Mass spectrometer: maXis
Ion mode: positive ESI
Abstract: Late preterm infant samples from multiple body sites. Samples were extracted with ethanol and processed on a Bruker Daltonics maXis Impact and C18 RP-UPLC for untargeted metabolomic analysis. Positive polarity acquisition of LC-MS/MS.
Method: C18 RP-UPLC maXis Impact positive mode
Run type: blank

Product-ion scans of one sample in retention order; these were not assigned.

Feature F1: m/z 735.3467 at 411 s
+++ (above 30% of base peak): 421.234
++ (5-30%): 321.143, 337.103, 422.235
+ (below 5%): 322.149

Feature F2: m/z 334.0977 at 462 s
+++ (above 30% of base peak): 149.060
++ (5-30%): 105.034, 215.023
+ (below 5%): 150.066

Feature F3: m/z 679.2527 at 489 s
+++ (above 30% of base peak): 337.105, 365.136
++ (5-30%): 338.107, 366.140
+ (below 5%): 184.074, 367.142

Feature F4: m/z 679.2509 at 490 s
+++ (above 30% of base peak): 337.105, 365.136
++ (5-30%): 338.109, 366.140
+ (below 5%): 367.141

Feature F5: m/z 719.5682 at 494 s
+++ (above 30% of base peak): 184.072
++ (5-30%): 86.096, 185.078, 252.271, 264.269, 265.272, 518.490
+ (below 5%): 282.279, 519.498, 536.497, 719.574

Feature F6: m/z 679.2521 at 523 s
+++ (above 30% of base peak): 337.105, 365.135
++ (5-30%): 338.108, 366.139

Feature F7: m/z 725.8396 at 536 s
+++ (above 30% of base peak): 184.072, 542.489, 666.483, 725.835
++ (5-30%): 117.092, 146.980, 233.178, 264.270, 274.093, 313.195, 389.249, 438.292, 447.301, 467.317, 467.809, 496.343, 525.862, 543.491, 554.375, 583.890, 621.410, 667.490, 722.556

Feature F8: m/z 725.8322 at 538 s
+++ (above 30% of base peak): 542.492, 725.834
++ (5-30%): 99.081, 117.092, 146.983, 184.073, 264.272, 438.283, 447.283, 467.306, 496.329, 543.494, 563.372, 621.420, 666.482, 667.488, 722.568, 722.620
+ (below 5%): 389.257, 396.429, 467.807, 505.331, 525.860, 554.371

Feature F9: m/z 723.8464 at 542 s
+++ (above 30% of base peak): 184.073, 542.490, 666.487
++ (5-30%): 117.089, 157.102, 244.167, 337.105, 380.247, 389.250, 409.267, 409.758, 438.282, 447.290, 448.296, 467.806, 496.329, 496.827, 525.345, 543.496, 563.371, 621.423, 667.487, 679.457

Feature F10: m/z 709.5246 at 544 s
+++ (above 30% of base peak): 365.136, 366.137
++ (5-30%): 108.086, 115.074, 117.091, 175.133, 184.074, 185.075, 186.077, 233.176, 313.197, 447.297
+ (below 5%): 157.122, 166.128, 291.211, 331.216, 337.108, 487.329, 505.328, 692.664, 706.471, 707.495

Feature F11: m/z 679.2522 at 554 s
+++ (above 30% of base peak): 337.105, 365.136
++ (5-30%): 338.107, 366.139
+ (below 5%): 367.140, 664.621

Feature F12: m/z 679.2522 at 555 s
+++ (above 30% of base peak): 337.104, 365.136
++ (5-30%): 338.107, 366.140
+ (below 5%): 367.143

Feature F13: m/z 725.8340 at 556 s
+++ (above 30% of base peak): 725.835
++ (5-30%): 117.091, 184.074, 204.088, 264.268, 337.105, 361.272, 389.249, 409.262, 438.292, 438.790, 447.290, 467.310, 496.326, 525.354, 542.491, 621.418, 679.457
+ (below 5%): 138.055, 175.133, 233.173, 331.211, 380.247, 467.804, 505.337, 525.855, 555.378, 563.381

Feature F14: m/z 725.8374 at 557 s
+++ (above 30% of base peak): 725.834
++ (5-30%): 184.073, 204.088, 264.268, 337.104, 361.272, 380.245, 389.254, 409.272, 438.292, 467.309, 505.332, 525.351, 525.856, 563.383, 621.421
+ (below 5%): 117.092, 138.055, 157.100, 186.124, 313.195, 351.221, 409.768, 438.788, 447.298, 467.810, 554.375, 679.453

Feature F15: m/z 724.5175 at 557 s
+++ (above 30% of base peak): 99.081, 115.075, 117.090, 175.133, 184.074, 186.074, 204.084, 264.269, 337.105, 361.275, 380.246, 409.270, 438.290, 447.291, 467.310, 563.374, 621.416
++ (5-30%): 138.056, 157.103, 265.271, 438.794, 467.810, 496.331, 505.333, 525.357, 525.856, 666.478, 679.461

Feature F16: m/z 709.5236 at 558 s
+++ (above 30% of base peak): 108.085, 117.091, 184.073, 365.135
++ (5-30%): 87.043, 99.082, 115.074, 137.105, 157.124, 166.126, 175.132, 185.078, 195.149, 233.174, 337.107, 366.139, 389.249, 505.333, 621.409, 679.458, 694.634
+ (below 5%): 159.136, 313.199, 367.145, 429.290, 447.299, 563.382, 707.594

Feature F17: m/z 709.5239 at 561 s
+++ (above 30% of base peak): 184.073, 365.135
++ (5-30%): 87.046, 99.079, 108.086, 115.075, 117.091, 137.106, 157.123, 166.129, 175.133, 185.075, 186.078, 186.124, 215.149, 233.174, 366.140, 389.254, 447.295, 505.334, 563.372, 679.463
+ (below 5%): 184.047, 262.256, 313.200, 337.106, 564.375, 621.414

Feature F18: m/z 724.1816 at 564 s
+++ (above 30% of base peak): 99.080, 117.092, 138.056, 175.132, 184.072, 204.090, 233.176, 264.269, 313.203, 351.224, 361.270, 371.240, 380.249, 389.254, 409.265, 438.291, 447.292, 467.312, 467.811, 496.328, 505.335, 525.358, 525.851, 564.383, 621.421, 679.458
++ (5-30%): 438.786, 574.563

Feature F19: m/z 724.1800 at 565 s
+++ (above 30% of base peak): 117.091, 138.053, 157.100, 175.134, 184.075, 233.175, 264.268, 273.186, 331.209, 351.734, 361.270, 380.247, 380.747, 409.265, 410.266, 429.291, 438.291, 447.296, 467.314, 467.813, 496.331, 505.334, 525.355, 554.367, 563.383, 612.921, 621.420, 679.464

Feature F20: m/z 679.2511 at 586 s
+++ (above 30% of base peak): 337.105, 365.136
++ (5-30%): 338.107, 366.139

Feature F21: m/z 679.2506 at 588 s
+++ (above 30% of base peak): 337.105, 365.135
++ (5-30%): 338.107, 366.139

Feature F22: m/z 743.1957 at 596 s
+++ (above 30% of base peak): 108.087, 117.092, 175.132, 186.126, 215.143, 302.211, 313.201, 351.225, 380.247, 389.254, 409.264, 409.771, 429.287, 438.288, 438.792, 447.290, 467.310, 496.327, 496.844, 525.355, 525.849, 545.366, 554.375, 563.376, 612.414, 621.419, 679.452, 737.508

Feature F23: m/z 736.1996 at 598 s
+++ (above 30% of base peak): 117.091, 175.133, 184.073, 380.246, 409.266, 438.289, 467.314, 525.353
++ (5-30%): 186.123, 233.174, 273.188, 351.227, 371.243, 389.252, 409.769, 438.793, 447.294, 466.305, 467.811, 496.336, 496.827, 505.334, 525.854, 554.373, 554.875, 563.381, 621.404, 679.461

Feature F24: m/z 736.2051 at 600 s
+++ (above 30% of base peak): 117.091, 184.074, 409.267, 438.291, 447.290, 467.308, 496.329, 525.350, 563.377
++ (5-30%): 108.086, 175.131, 186.123, 215.145, 233.177, 291.217, 351.222, 380.245, 380.745, 389.250, 409.774, 438.796, 467.814, 496.836, 505.339, 554.375, 583.392, 621.418, 679.462

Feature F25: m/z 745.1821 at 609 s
+++ (above 30% of base peak): 745.181
++ (5-30%): 117.091, 175.134, 389.253, 409.265, 438.293, 447.292, 467.310, 496.329, 505.337, 563.379, 621.426, 679.462, 737.496
+ (below 5%): 157.103, 186.124, 215.147, 233.173, 313.200, 351.223, 380.246, 409.769, 438.792, 496.835, 525.350, 526.351, 554.374, 738.518

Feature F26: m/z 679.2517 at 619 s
+++ (above 30% of base peak): 337.107, 365.137
++ (5-30%): 338.107, 366.140
+ (below 5%): 280.265, 664.622

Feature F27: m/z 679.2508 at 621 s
+++ (above 30% of base peak): 337.104, 365.135
++ (5-30%): 338.106, 366.141, 664.625
+ (below 5%): 262.256, 280.263, 367.141

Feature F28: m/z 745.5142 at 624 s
+++ (above 30% of base peak): 745.516
++ (5-30%): 99.080, 108.085, 115.077, 117.091, 174.072, 175.134, 186.125, 215.142, 273.186, 351.226, 380.243, 389.252, 409.266, 409.773, 438.286, 438.786, 447.291, 467.306, 496.330, 496.818, 505.328, 525.352, 554.362, 563.383, 621.425, 679.465, 737.499

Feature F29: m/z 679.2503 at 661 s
+++ (above 30% of base peak): 337.105, 365.136
++ (5-30%): 338.108, 366.139
+ (below 5%): 367.146

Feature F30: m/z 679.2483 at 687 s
+++ (above 30% of base peak): 337.105, 365.136
++ (5-30%): 338.103, 366.138
+ (below 5%): 264.267, 365.082

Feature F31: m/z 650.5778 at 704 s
+++ (above 30% of base peak): 264.267, 337.104
++ (5-30%): 252.271, 265.274, 282.282, 283.279, 338.107, 630.614, 650.570
+ (below 5%): 228.051

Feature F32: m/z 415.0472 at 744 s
+++ (above 30% of base peak): 105.033, 149.059, 283.027
++ (5-30%): 150.063, 150.984, 168.993, 195.009, 212.985, 220.986, 239.000, 240.002, 265.017
+ (below 5%): 106.037, 196.012, 257.011, 284.030

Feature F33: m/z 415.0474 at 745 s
+++ (above 30% of base peak): 105.034, 149.060
++ (5-30%): 150.062, 150.984, 168.996, 212.985, 230.995, 239.000, 265.017, 283.027
+ (below 5%): 176.997, 195.009, 257.006, 284.030, 343.028

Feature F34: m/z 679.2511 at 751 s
+++ (above 30% of base peak): 337.105, 365.136
++ (5-30%): 338.107, 366.140
